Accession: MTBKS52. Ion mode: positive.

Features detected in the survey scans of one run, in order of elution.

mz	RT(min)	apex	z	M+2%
117.934	6.41	9.1e0	-	-
281.215	6.42	1.3e1	-	-
656.066	6.42	8.1e0	-	-
798.247	6.43	1.7e1	-	-
158.001	6.45	2.0e1	-	-
145.929	6.49	1.4e1	-	-
111.982	6.50	2.4e1	-	-
157.998	6.50	2.1e1	-	-
171.992	6.50	1.1e1	-	-
159.969	6.51	1.5e1	-	-
169.976	6.51	1.4e1	-	-
143.959	6.51	1.1e1	-	-
117.959	6.51	8.1e0	-	-
112.955	6.52	1.5e1	-	-
141.959	6.54	3.6e1	-	-
113.964	6.55	6.0e1	-	-
115.964	6.56	1.6e1	-	-
111.516	6.58	1.1e1	-	-
303.880	6.58	9.1e0	-	-
143.952	6.60	1.4e1	-	-
186.952	6.61	5.2e1	-	-
112.012	6.61	2.9e1	-	-
100.506	6.63	1.6e1	-	-
169.971	6.64	1.4e1	-	-
141.952	6.65	3.7e1	-	-
186.953	6.66	5.3e1	-	-
154.984	6.66	1.6e1	-	-
149.952	6.67	1.0e1	-	-
100.508	6.68	1.1e1	-	-
112.952	6.71	1.7e1	-	-
102.005	6.72	8.1e0	-	-
100.505	6.73	1.7e1	-	-
157.996	6.75	1.6e1	-	-
186.949	6.76	4.6e1	-	-
115.964	6.76	1.9e1	-	-
112.011	6.77	2.9e1	-	-
110.014	6.77	2.0e1	-	-
130.001	6.77	1.1e1	-	-
154.987	6.77	1.1e1	-	-
140.991	6.78	8.9e0	-	-
143.038	6.78	8.1e0	-	-
159.959	6.79	1.3e1	-	-
145.923	6.81	1.1e1	-	-
169.972	6.82	2.1e1	-	-
157.994	6.82	1.7e1	-	-
111.982	6.84	2.3e1	-	-
171.988	6.84	1.1e1	-	-
156.964	6.88	1.6e1	-	-
241.874	6.89	1.4e1	-	-
141.952	6.90	3.3e1	-	-
131.959	6.91	9.1e0	-	-
165.983	6.93	1.0e1	-	-
159.960	6.95	1.8e1	-	-
115.963	6.95	1.6e1	-	-
129.998	6.96	9.6e0	-	-
303.878	6.98	8.7e0	-	-
141.956	6.98	4.0e1	-	-
599.295	6.99	1.8e1	-	-
158.000	7.03	1.4e1	-	-
236.942	7.04	9.1e0	-	-
154.980	7.04	1.6e1	-	-
112.514	7.05	8.1e0	-	-
111.976	7.06	2.3e1	-	-
186.955	7.07	5.6e1	-	-
114.966	7.09	1.1e1	-	-
527.147	7.09	6.2e1	-	-
157.997	7.10	2.0e1	-	-
159.963	7.10	1.7e1	-	-
266.055	7.11	3.2e1	-	-
332.076	7.12	2.8e1	-	-
195.133	7.13	4.1e1	-	-
267.067	7.13	1.4e1	-	-
710.350	7.14	2.3e1	-	-
149.126	7.14	1.6e1	-	-
177.126	7.15	1.2e1	-	-
140.988	7.15	1.1e1	-	-
360.272	7.15	9.8e0	-	-
163.034	7.15	9.1e0	-	-
112.013	7.15	3.2e1	-	-
156.965	7.15	1.2e1	-	-
113.962	7.16	5.4e1	-	-
143.956	7.18	1.5e1	-	-
497.125	7.20	1.4e1	-	-
115.960	7.21	1.9e1	-	-
130.001	7.21	1.2e1	-	-
135.116	7.21	9.1e0	-	-
133.095	7.21	8.1e0	-	-
241.875	7.22	1.0e1	-	-
385.138	7.23	1.2e1	-	-
267.057	7.23	1.0e1	-	-
130.961	7.24	6.1e1	-	-
145.927	7.24	1.6e1	-	-
383.146	7.25	2.2e1	-	-
171.983	7.26	1.3e1	-	-
139.985	7.27	1.5e1	-	-
527.139	7.28	4.4e1	-	-
142.967	7.28	1.2e1	-	-
113.010	7.29	9.1e0	-	-
236.928	7.32	9.2e0	-	-
111.982	7.33	2.4e1	-	-
171.984	7.37	1.3e1	-	-
111.977	7.38	3.3e1	-	-
145.924	7.38	1.8e1	-	-
113.015	7.38	9.1e0	-	-
141.955	7.40	3.9e1	-	-
110.013	7.42	3.1e1	-	-
112.961	7.42	1.5e1	-	-
143.956	7.42	1.4e1	-	-
184.974	7.42	1.1e1	-	-
111.515	7.43	1.2e1	-	-
128.947	7.44	6.0e1	-	-
115.960	7.44	1.8e1	-	-
140.996	7.45	8.8e0	-	-
186.952	7.47	5.6e1	-	-
100.505	7.48	2.7e1	-	-
126.958	7.48	1.2e1	-	-
156.965	7.48	1.4e1	-	-
102.013	7.49	8.8e0	-	-
171.986	7.51	1.6e1	-	-
117.930	7.51	9.3e0	-	-
165.123	7.53	2.1e1	-	-
277.209	7.54	5.9e1	-	-
714.378	7.54	3.0e1	-	-
111.982	7.54	2.7e1	-	-
387.161	7.54	1.8e1	-	-
154.982	7.54	1.6e1	-	-
177.123	7.54	1.2e1	-	-
112.948	7.54	9.9e0	-	-
195.131	7.55	6.1e1	-	-
366.152	7.55	3.8e1	-	-
114.966	7.55	1.0e1	-	-
186.949	7.56	4.7e1	-	-
159.103	7.59	1.6e1	-	-
367.137	7.59	8.1e0	-	-
111.514	7.59	8.6e0	-	-
266.056	7.60	2.8e1	-	-
100.506	7.60	1.8e1	-	-
143.956	7.60	1.4e1	-	-
258.879	7.62	9.1e0	-	-
598.294	7.63	5.1e1	-	-
130.007	7.63	1.0e1	-	-
105.066	7.64	1.3e1	-	-
157.077	7.64	1.0e1	-	-
482.227	7.64	5.6e1	-	-
113.963	7.64	5.3e1	-	-
119.081	7.64	2.3e1	-	-
601.302	7.64	1.9e1	-	-
135.112	7.64	1.9e1	-	-
387.158	7.64	1.8e1	-	-
115.961	7.65	1.8e1	-	-
137.131	7.65	1.7e1	-	-
715.389	7.65	1.5e1	-	-
197.147	7.66	5.4e1	-	-
237.142	7.66	4.6e1	-	-
599.303	7.66	3.1e1	-	-
483.225	7.67	3.2e1	-	-
177.126	7.67	1.3e1	-	-
269.075	7.68	6.6e1	-	-
158.003	7.70	1.4e1	-	-
239.063	7.71	1.1e1	-	-
111.514	7.71	1.1e1	-	-
482.217	7.74	4.2e1	-	-
268.069	7.74	1.9e1	-	-
186.955	7.75	4.8e1	-	-
162.127	7.75	1.5e1	-	-
119.083	7.75	1.2e1	-	-
158.000	7.75	1.3e1	-	-
111.517	7.75	1.1e1	-	-
137.132	7.76	1.8e1	-	-
279.085	7.77	6.3e1	-	-
237.142	7.77	2.8e1	-	-
121.100	7.77	1.3e1	-	-
239.051	7.77	1.2e1	-	-
140.985	7.77	9.7e0	-	-
115.959	7.78	1.6e1	-	-
117.929	7.78	9.1e0	-	-
159.956	7.81	1.7e1	-	-
182.955	7.81	8.1e0	-	-
186.948	7.82	5.3e1	-	-
602.327	7.84	1.3e1	-	-
113.014	7.84	9.1e0	-	-
141.953	7.85	3.1e1	-	-
169.973	7.86	2.1e1	-	-
143.953	7.87	1.6e1	-	-
680.259	7.87	1.3e1	-	-
485.274	7.88	8.1e0	-	-
117.930	7.89	9.4e0	-	-
112.012	7.90	4.5e1	-	-
638.211	7.90	3.4e1	-	-
115.966	7.90	1.9e1	-	-
547.273	7.90	1.3e1	-	-
129.999	7.90	1.2e1	-	-
113.011	7.90	9.1e0	-	-
641.232	7.90	8.1e0	-	-
182.959	7.91	1.2e1	-	-
130.963	7.92	6.4e1	-	-
126.950	7.92	9.0e0	-	-
605.266	7.92	8.1e0	-	-
607.287	7.92	2.9e1	-	-
100.506	7.93	1.8e1	-	-
